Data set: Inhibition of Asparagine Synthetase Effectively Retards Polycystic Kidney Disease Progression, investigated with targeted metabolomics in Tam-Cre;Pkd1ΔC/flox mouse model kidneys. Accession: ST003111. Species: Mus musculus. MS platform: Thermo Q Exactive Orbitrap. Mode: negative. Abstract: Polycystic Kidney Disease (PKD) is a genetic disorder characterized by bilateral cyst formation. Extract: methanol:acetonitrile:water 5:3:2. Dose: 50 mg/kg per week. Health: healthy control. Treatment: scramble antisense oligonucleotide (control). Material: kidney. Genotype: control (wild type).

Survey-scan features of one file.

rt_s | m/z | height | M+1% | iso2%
153 | 116.952 | 9.5e4 | - | -
153 | 383.317 | 9.5e4 | - | -
153 | 327.254 | 8.8e4 | - | -
153 | 895.534 | 7.3e4 | - | -
153 | 116.895 | 6.1e4 | - | -
153 | 241.072 | 1.3e5 | - | -
153 | 367.272 | 9.7e4 | - | -
153 | 612.386 | 8.1e4 | - | -
153 | 116.904 | 7.6e4 | - | -
153 | 134.047 | 7.1e4 | - | -
153 | 855.594 | 6.9e4 | - | -
154 | 847.550 | 9.6e4 | - | -
154 | 271.119 | 8.8e4 | - | -
154 | 389.283 | 7.4e4 | - | -
154 | 339.290 | 3.3e5 | - | -
154 | 594.376 | 1.7e5 | - | -
154 | 819.595 | 1.2e5 | - | -
154 | 261.985 | 1.1e5 | - | -
154 | 901.509 | 9.8e4 | - | -
154 | 417.304 | 9.2e4 | - | -
154 | 387.294 | 9.0e4 | - | -
154 | 112.955 | 8.8e4 | - | -
154 | 561.438 | 7.6e4 | - | -
154 | 743.487 | 2.7e5 | 42 | -
154 | 187.098 | 2.0e5 | - | -
154 | 722.513 | 7.5e4 | - | -
154 | 904.526 | 6.8e4 | - | -
154 | 375.269 | 6.7e4 | - | -
154 | 389.296 | 3.0e5 | - | -
154 | 325.078 | 2.0e5 | - | -
154 | 385.099 | 1.3e5 | - | -
154 | 185.082 | 9.2e4 | - | -
154 | 437.291 | 9.2e4 | - | -
154 | 469.293 | 7.3e4 | - | -
155 | 195.906 | 9.2e4 | - | -
155 | 607.513 | 4.4e5 | 38 | -
155 | 136.863 | 1.5e5 | - | -
155 | 389.287 | 1.3e5 | - | -
155 | 534.354 | 1.3e5 | - | -
155 | 229.108 | 1.0e5 | - | -
155 | 405.286 | 8.0e4 | - | -
155 | 199.098 | 7.1e4 | - | -
155 | 611.330 | 7.0e4 | - | -
155 | 725.995 | 6.2e4 | - | -
155 | 375.278 | 2.4e5 | - | -
155 | 185.118 | 9.0e4 | - | -
155 | 212.999 | 8.6e4 | - | -
155 | 569.329 | 6.8e4 | - | -
156 | 695.312 | 2.9e5 | - | -
156 | 171.103 | 2.7e5 | - | -
156 | 161.914 | 2.5e5 | - | -
156 | 311.296 | 2.3e5 | - | -
156 | 753.227 | 2.3e5 | 77 | -
156 | 633.438 | 1.5e5 | - | -
156 | 173.082 | 1.5e5 | - | -
156 | 698.287 | 1.4e5 | - | -
156 | 217.072 | 1.0e5 | - | -
156 | 91.004 | 9.6e4 | - | -
156 | 116.944 | 8.7e4 | - | -
156 | 287.114 | 7.5e4 | - | -
156 | 122.976 | 6.3e4 | - | -
156 | 801.625 | 3.3e5 | 74 | -
156 | 681.296 | 2.8e5 | - | -
156 | 283.243 | 2.4e5 | - | -
156 | 427.158 | 1.9e5 | - | -
156 | 157.123 | 1.8e5 | - | -
156 | 807.503 | 1.3e5 | - | -
156 | 73.059 | 1.3e5 | - | -
156 | 221.082 | 1.3e5 | - | -
156 | 369.259 | 1.2e5 | - | -
156 | 397.254 | 1.1e5 | - | -
156 | 725.493 | 1.1e5 | - | -
156 | 614.358 | 9.5e4 | - | -
156 | 816.532 | 9.0e4 | - | -
156 | 401.141 | 6.9e4 | - | -
156 | 99.926 | 7.4e5 | - | -
156 | 823.549 | 3.4e5 | 57 | -
156 | 203.056 | 1.3e5 | - | -
156 | 498.704 | 9.5e4 | - | -
156 | 259.082 | 9.0e4 | - | -
156 | 152.002 | 8.0e4 | - | -
156 | 120.931 | 7.4e4 | - | -
156 | 242.176 | 6.7e4 | - | -
156 | 323.259 | 5.9e4 | - | -
156 | 614.563 | 7.9e4 | - | -
156 | 592.323 | 5.8e4 | - | -
157 | 239.202 | 7.3e5 | 13 | -
157 | 569.497 | 2.7e5 | - | -
157 | 330.292 | 8.3e4 | - | -
157 | 201.113 | 6.9e4 | - | -
157 | 217.108 | 6.7e4 | - | -
157 | 592.364 | 1.1e5 | - | -
157 | 171.139 | 1.1e5 | - | -
157 | 426.188 | 1.1e5 | - | -
157 | 389.336 | 1.0e5 | - | -
157 | 355.285 | 9.5e4 | - | -
157 | 586.531 | 5.9e4 | - | -
157 | 241.108 | 5.9e4 | - | -
157 | 83.025 | 5.2e5 | - | -
157 | 159.066 | 2.1e5 | - | -
157 | 85.030 | 7.8e4 | - | -
157 | 249.153 | 5.9e4 | - | -
157 | 389.326 | 4.2e5 | - | -
157 | 157.087 | 2.2e5 | - | -
157 | 613.560 | 2.0e5 | - | -
157 | 299.259 | 1.7e5 | - | -
157 | 924.506 | 1.0e5 | - | -
157 | 846.615 | 7.5e4 | - | -
157 | 271.228 | 6.8e4 | - | -
157 | 598.370 | 6.5e4 | - | -
158 | 141.017 | 2.6e5 | - | -
158 | 876.501 | 2.0e5 | 62 | -
158 | 97.328 | 1.9e5 | - | -
158 | 134.866 | 1.8e5 | - | -
158 | 132.923 | 1.3e5 | - | -
158 | 243.087 | 9.5e4 | - | -
158 | 387.294 | 8.4e4 | - | -
158 | 213.150 | 8.3e4 | - | -
158 | 495.300 | 7.7e4 | - | -
158 | 719.466 | 7.3e4 | - | -
158 | 159.030 | 6.4e4 | - | -
158 | 329.288 | 3.1e5 | - | -
158 | 309.174 | 8.1e4 | - | -
158 | 128.035 | 6.9e4 | - | -
158 | 241.996 | 6.2e4 | - | -
158 | 227.093 | 5.7e4 | - | -
158 | 257.139 | 5.9e4 | - | -
158 | 136.893 | 7.5e4 | - | -
158 | 127.040 | 7.2e4 | - | -
159 | 313.239 | 8.2e4 | - | -
159 | 749.936 | 7.4e4 | - | -
159 | 242.176 | 7.3e4 | - | -
159 | 466.310 | 7.0e4 | - | -
159 | 265.217 | 1.7e5 | - | -
159 | 551.362 | 9.6e4 | - | -
159 | 725.996 | 8.7e4 | - | -
159 | 168.989 | 7.3e4 | - | -
159 | 595.513 | 5.7e4 | - | -
159 | 83.025 | 3.9e5 | - | -
159 | 284.268 | 1.2e5 | - | -
159 | 215.056 | 1.1e5 | - | -
159 | 93.824 | 9.9e4 | - | -
159 | 145.051 | 8.5e4 | - | -
159 | 203.056 | 7.3e4 | - | -
159 | 499.205 | 7.1e4 | - | -
159 | 155.071 | 5.8e4 | - | -
160 | 87.009 | 3.8e5 | - | -
160 | 259.119 | 1.1e5 | - | -
160 | 585.363 | 1.0e5 | - | -
160 | 455.268 | 7.8e4 | - | -
160 | 117.019 | 6.6e4 | - | -
160 | 122.976 | 6.4e4 | - | -
160 | 116.895 | 6.3e4 | - | -
160 | 330.292 | 6.3e4 | - | -
160 | 121.029 | 1.2e5 | - | -
160 | 812.536 | 8.3e4 | - | -
160 | 614.358 | 7.5e4 | - | -
160 | 115.004 | 6.8e4 | - | -
160 | 841.579 | 2.5e5 | - | -
160 | 297.244 | 2.3e5 | - | -
160 | 871.534 | 2.2e5 | 73 | -
160 | 397.332 | 2.2e5 | - | -
160 | 375.271 | 8.2e4 | - | -
160 | 926.522 | 7.2e4 | - | -
160 | 160.038 | 7.1e4 | - | -
161 | 89.024 | 2.9e5 | - | -
161 | 223.028 | 8.6e4 | - | -
161 | 589.336 | 7.3e4 | - | -
161 | 131.035 | 1.1e5 | - | -
161 | 443.301 | 9.5e4 | - | -
161 | 904.528 | 7.8e4 | - | -
161 | 229.072 | 7.2e4 | - | -
161 | 501.220 | 7.1e4 | - | -
161 | 199.170 | 5.8e4 | - | -
161 | 99.926 | 7.1e5 | - | -
161 | 339.209 | 4.2e5 | 27 | 37
161 | 777.625 | 2.4e5 | - | -
161 | 97.066 | 1.1e5 | - | -
161 | 75.009 | 7.6e4 | - | -
161 | 461.348 | 6.9e4 | - | -
161 | 222.125 | 6.5e4 | - | -
162 | 341.270 | 6.6e5 | 25 | -
162 | 701.594 | 3.8e5 | 57 | -
162 | 399.221 | 2.0e5 | - | -
162 | 607.474 | 1.9e5 | - | -
162 | 323.190 | 1.4e5 | - | -
162 | 70.392 | 1.3e5 | - | -
162 | 764.523 | 8.9e4 | - | -
162 | 75.808 | 8.6e4 | - | -
162 | 273.207 | 8.4e4 | - | -
162 | 856.607 | 6.4e4 | - | -
162 | 326.188 | 3.0e5 | - | -
162 | 819.550 | 1.2e5 | - | -
162 | 457.317 | 1.1e5 | - | -
162 | 487.268 | 9.2e4 | - | -
162 | 724.486 | 8.3e4 | - | -
162 | 114.020 | 7.3e4 | - | -
162 | 66.010 | 6.6e4 | - | -
162 | 160.937 | 3.3e5 | - | -
162 | 827.564 | 2.7e5 | - | -
